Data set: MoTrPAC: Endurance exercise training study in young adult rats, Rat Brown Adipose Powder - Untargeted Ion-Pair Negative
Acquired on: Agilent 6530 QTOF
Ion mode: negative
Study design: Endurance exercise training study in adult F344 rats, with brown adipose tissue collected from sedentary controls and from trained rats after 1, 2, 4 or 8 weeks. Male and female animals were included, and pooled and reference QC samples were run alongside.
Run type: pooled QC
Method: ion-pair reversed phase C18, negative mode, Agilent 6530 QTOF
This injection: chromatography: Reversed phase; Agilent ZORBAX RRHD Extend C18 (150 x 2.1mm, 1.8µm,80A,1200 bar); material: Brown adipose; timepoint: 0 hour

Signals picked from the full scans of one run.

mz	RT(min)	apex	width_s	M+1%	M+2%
245.022	9.71	5.9e3	6	-	-
408.131	9.71	2.4e3	7	-	-
345.135	9.71	2.0e3	6	28	-
278.959	9.71	2.0e3	4	-	-
442.018	9.73	3.9e3	7	-	-
231.945	9.73	2.9e3	6	-	-
242.047	9.73	2.3e3	7	19	-
487.975	9.73	2.3e3	6	-	-
369.277	9.78	4.4e3	9	-	-
137.039	9.78	4.3e3	5	-	-
130.945	9.78	3.7e3	20	13	-
119.036	9.78	2.7e3	6	-	-
222.016	9.78	2.6e3	4	-	-
375.226	9.78	2.4e3	7	-	-
59.015	9.80	6.6e3	15	-	-
357.090	9.80	4.4e3	6	15	-
840.036	9.81	5.1e3	5	26	18
862.017	9.81	2.1e3	5	-	-
620.019	9.81	1.8e3	5	-	-
216.911	9.83	3.3e3	4	-	-
336.859	9.83	2.7e3	4	-	-
459.096	9.85	3.4e3	4	-	-
280.159	9.85	3.0e3	53	-	-
194.928	9.85	2.1e3	5	-	-
361.130	9.86	3.8e3	6	-	-
784.066	9.86	2.9e3	5	21	-
762.085	9.86	1.8e3	4	-	-
283.264	9.88	1.8e3	13	-	-
545.972	9.89	5.4e3	8	-	-
686.099	9.89	4.3e3	4	20	-
523.990	9.91	4.5e3	5	-	-
530.006	9.91	2.2e3	5	-	-
448.004	9.93	7.4e3	6	15	-
617.960	9.93	5.4e3	6	22	-
441.040	9.93	2.8e3	6	-	-
611.942	9.93	2.3e3	6	-	-
526.967	9.93	2.2e3	6	-	-
787.913	9.93	2.0e3	6	-	-
973.000	9.93	2.0e3	4	-	-
657.058	9.93	1.8e3	7	-	-
897.015	9.94	4.5e3	5	-	-
702.936	9.94	4.0e3	6	17	-
918.996	9.94	1.9e3	5	47	-
353.004	9.98	2.0e3	5	-	-
191.019	9.99	2.3e3	7	-	-
275.997	10.01	1.8e3	6	-	-
674.084	10.03	2.0e3	8	-	-
684.139	10.08	4.1e3	6	36	19
214.181	10.08	2.3e3	13	-	-
493.107	10.11	2.3e3	5	-	-
399.099	10.23	2.6e3	7	-	-
124.984	10.24	5.7e3	51	-	-
326.193	10.26	4.1e3	38	22	-
820.769	10.28	1.9e3	27	-	-
222.952	10.31	1.8e3	25	-	-
143.991	10.34	3.0e3	34	-	-
507.122	10.34	1.8e3	6	-	-
443.251	10.36	2.9e3	7	-	-
509.040	10.39	1.8e3	7	-	-
303.083	10.43	5.7e3	6	19	-
325.065	10.43	3.6e3	6	-	-
285.073	10.43	3.4e3	5	-	-
721.866	10.51	2.7e3	5	-	-
172.991	10.53	8.6e3	4	-	-
636.890	10.53	4.3e3	4	-	-
764.004	10.53	3.4e3	8	-	-
466.935	10.53	3.3e3	5	-	-
381.957	10.53	2.7e3	4	-	-
551.912	10.53	2.5e3	6	-	-
665.103	10.54	3.7e3	4	37	-
558.143	10.54	3.5e3	4	-	-
296.979	10.54	3.2e3	5	-	-
239.143	10.54	3.1e3	6	-	-
493.095	10.54	1.9e3	5	37	-
750.076	10.54	1.9e3	4	-	-
968.190	10.56	8.6e3	5	48	18
1059.396	10.56	7.2e3	4	76	34
877.194	10.56	7.1e3	5	-	-
509.140	10.56	7.1e3	7	25	-
509.072	10.56	6.8e3	6	-	-
530.037	10.56	6.1e3	6	37	-
792.218	10.56	5.0e3	4	50	15
813.184	10.56	4.9e3	4	55	-
1053.167	10.56	4.8e3	6	42	20
443.065	10.56	4.1e3	6	19	-
962.172	10.56	3.5e3	6	54	35
1160.338	10.56	3.5e3	4	80	-
143.087	10.56	3.4e3	6	-	-
443.107	10.56	3.2e3	5	-	-
503.123	10.56	3.2e3	6	-	-
1047.152	10.56	2.7e3	6	57	-
580.124	10.56	2.5e3	5	50	-
877.256	10.56	2.3e3	6	-	-
1165.300	10.56	2.3e3	4	-	-
880.237	10.56	2.2e3	6	54	-
1067.274	10.56	2.1e3	3	-	-
1075.362	10.56	2.1e3	4	55	-
789.243	10.56	2.0e3	4	42	-
1138.143	10.56	2.0e3	6	58	-
1166.861	10.56	2.0e3	3	-	-
